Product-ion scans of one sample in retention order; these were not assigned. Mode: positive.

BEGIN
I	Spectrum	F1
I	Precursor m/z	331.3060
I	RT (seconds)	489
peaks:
331.3047 | 100
329.1756 | 28
286.1040 | 28
313.2954 | 27
315.1562 | 25
111.0596 | 23
206.8805 | 23
97.1034 | 16
END

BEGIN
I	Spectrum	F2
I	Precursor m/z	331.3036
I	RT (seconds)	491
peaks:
331.3051 | 100
163.1509 | 21
95.0167 | 19
285.2166 | 18
329.2393 | 17
313.2974 | 15
117.0682 | 15
245.1013 | 14
329.1940 | 13
284.8120 | 8
END

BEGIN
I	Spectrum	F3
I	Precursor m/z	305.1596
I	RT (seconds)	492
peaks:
305.1578 | 100
235.8839 | 11
103.0748 | 10
213.2545 | 9
285.2858 | 7
303.2332 | 7
264.9292 | 7
282.9701 | 6
288.9054 | 5
280.9164 | 4
END

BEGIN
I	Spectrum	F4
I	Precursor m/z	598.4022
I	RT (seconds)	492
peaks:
598.3943 | 100
377.2216 | 14
133.0867 | 13
177.1092 | 11
595.9127 | 11
215.1642 | 9
254.1453 | 8
167.0672 | 7
596.4026 | 7
406.7624 | 7
END

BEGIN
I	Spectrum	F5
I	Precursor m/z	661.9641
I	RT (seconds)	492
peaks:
659.4584 | 100
386.7375 | 65
653.4423 | 63
569.3115 | 61
347.1666 | 59
496.3425 | 52
613.2402 | 51
657.3524 | 51
613.3981 | 50
367.3245 | 48
END

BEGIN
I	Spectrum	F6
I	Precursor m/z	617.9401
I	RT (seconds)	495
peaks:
485.3300 | 100
615.4518 | 98
608.4537 | 93
353.2225 | 92
210.1203 | 81
332.8323 | 81
341.3469 | 80
221.1436 | 77
565.8124 | 74
610.6257 | 69
END

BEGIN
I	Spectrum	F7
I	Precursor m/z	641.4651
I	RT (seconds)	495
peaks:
641.4561 | 100
638.6396 | 15
638.6010 | 12
284.2663 | 12
285.1808 | 11
435.4847 | 10
356.2867 | 9
311.2954 | 9
440.4118 | 8
453.9844 | 8
END

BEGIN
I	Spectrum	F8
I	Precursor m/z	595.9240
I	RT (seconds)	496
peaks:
177.1514 | 100
309.2225 | 96
313.1869 | 95
338.3046 | 91
385.3817 | 91
403.3846 | 89
97.1030 | 87
139.1130 | 80
254.1491 | 76
311.3152 | 69
END

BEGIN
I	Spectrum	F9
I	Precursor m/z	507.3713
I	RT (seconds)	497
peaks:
373.2191 | 100
505.3455 | 90
113.1317 | 87
339.2697 | 61
133.0826 | 59
253.2772 | 57
456.0535 | 56
210.1138 | 53
219.0937 | 53
361.1115 | 50
END

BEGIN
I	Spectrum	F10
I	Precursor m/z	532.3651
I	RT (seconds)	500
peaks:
532.3588 | 100
521.3803 | 28
298.3155 | 22
235.1291 | 17
284.8670 | 16
395.7320 | 14
214.9545 | 14
173.0756 | 14
455.3353 | 13
499.3599 | 13
END

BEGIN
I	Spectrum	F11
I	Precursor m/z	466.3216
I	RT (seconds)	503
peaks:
466.3179 | 100
329.1853 | 12
232.1326 | 8
177.1119 | 7
104.0736 | 6
269.2113 | 6
117.9627 | 6
429.2739 | 5
283.2020 | 5
400.8220 | 5
END

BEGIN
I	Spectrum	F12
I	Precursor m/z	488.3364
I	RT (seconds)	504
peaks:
473.3191 | 100
426.8037 | 26
89.0752 | 24
249.0670 | 23
245.0468 | 22
201.0082 | 21
136.9917 | 19
274.8187 | 18
342.2928 | 18
481.2661 | 18
END

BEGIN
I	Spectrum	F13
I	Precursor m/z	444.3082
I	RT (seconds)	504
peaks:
444.3051 | 100
162.9073 | 83
421.2770 | 72
404.7097 | 71
123.0824 | 70
304.8342 | 63
324.8063 | 60
240.1571 | 59
426.0010 | 52
314.7677 | 48
END

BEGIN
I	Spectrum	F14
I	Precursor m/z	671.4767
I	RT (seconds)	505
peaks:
671.4725 | 100
309.2790 | 10
668.7339 | 7
668.5297 | 7
669.4377 | 6
657.3602 | 6
567.3617 | 6
315.2290 | 6
115.0800 | 6
534.6951 | 5
END

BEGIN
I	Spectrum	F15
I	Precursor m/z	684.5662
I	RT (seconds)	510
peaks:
682.5476 | 100
171.1369 | 52
117.1000 | 26
231.1943 | 21
177.1152 | 21
678.4103 | 15
215.1569 | 14
371.2441 | 12
190.9054 | 12
672.4796 | 11
END

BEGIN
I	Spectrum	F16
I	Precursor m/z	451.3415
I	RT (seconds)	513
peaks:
323.8080 | 100
172.9925 | 98
431.1334 | 78
291.8874 | 77
291.2400 | 69
411.8177 | 62
424.7788 | 62
408.8626 | 53
270.1551 | 51
432.9755 | 49
END

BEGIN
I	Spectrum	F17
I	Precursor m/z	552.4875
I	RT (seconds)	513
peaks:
535.4626 | 100
552.4850 | 93
536.4678 | 76
550.6262 | 61
540.0002 | 38
538.0100 | 36
309.9839 | 35
528.0099 | 33
307.2157 | 32
295.2294 | 30
END

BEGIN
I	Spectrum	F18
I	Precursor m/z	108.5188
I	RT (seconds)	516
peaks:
108.0521 | 100
END

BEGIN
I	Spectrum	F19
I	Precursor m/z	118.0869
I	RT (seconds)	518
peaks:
118.0859 | 100
118.1167 | 11
END

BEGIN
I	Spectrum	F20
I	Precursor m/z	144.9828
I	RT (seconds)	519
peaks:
121.9660 | 100
144.9813 | 68
131.9640 | 26
103.9570 | 15
END

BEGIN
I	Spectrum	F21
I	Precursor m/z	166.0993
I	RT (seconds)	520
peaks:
166.0974 | 100
124.0877 | 21
109.0783 | 19
125.0705 | 15
125.0838 | 13
148.0387 | 8
124.1308 | 4
END

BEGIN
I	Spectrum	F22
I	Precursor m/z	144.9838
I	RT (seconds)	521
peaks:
121.9671 | 100
144.9857 | 62
123.9610 | 16
87.8644 | 3
END

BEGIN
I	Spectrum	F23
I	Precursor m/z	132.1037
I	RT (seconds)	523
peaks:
132.1028 | 100
116.9719 | 19
118.0216 | 14
101.0072 | 14
115.9673 | 6
120.0168 | 5
END

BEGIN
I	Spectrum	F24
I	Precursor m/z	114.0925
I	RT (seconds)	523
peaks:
114.0936 | 100
111.5179 | 26
112.2085 | 3
END

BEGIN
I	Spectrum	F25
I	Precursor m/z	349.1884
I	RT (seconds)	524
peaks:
349.1865 | 100
303.8323 | 16
347.1668 | 15
165.1154 | 13
347.2033 | 3
END

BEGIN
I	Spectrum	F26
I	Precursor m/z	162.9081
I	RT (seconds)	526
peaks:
163.0993 | 100
162.9012 | 42
END

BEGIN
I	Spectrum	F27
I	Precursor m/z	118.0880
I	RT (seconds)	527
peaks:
118.0853 | 100
117.0659 | 20
118.4009 | 4
END

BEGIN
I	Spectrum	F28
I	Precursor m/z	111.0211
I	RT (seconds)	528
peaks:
101.0155 | 100
98.0042 | 93
END

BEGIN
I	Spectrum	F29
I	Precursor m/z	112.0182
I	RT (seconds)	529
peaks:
109.0217 | 100
END

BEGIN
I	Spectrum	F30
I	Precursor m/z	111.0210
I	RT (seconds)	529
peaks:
109.0162 | 100
84.0767 | 42
END

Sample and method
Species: Homo sapiens
Mass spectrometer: maXis
Sample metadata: clinical group: healthy; material: facial skin swab; extract: ethanol-water 1:1; method: C18 reverse phase, ESI positive, maXis
Title: Shiseido skin samples
MassIVE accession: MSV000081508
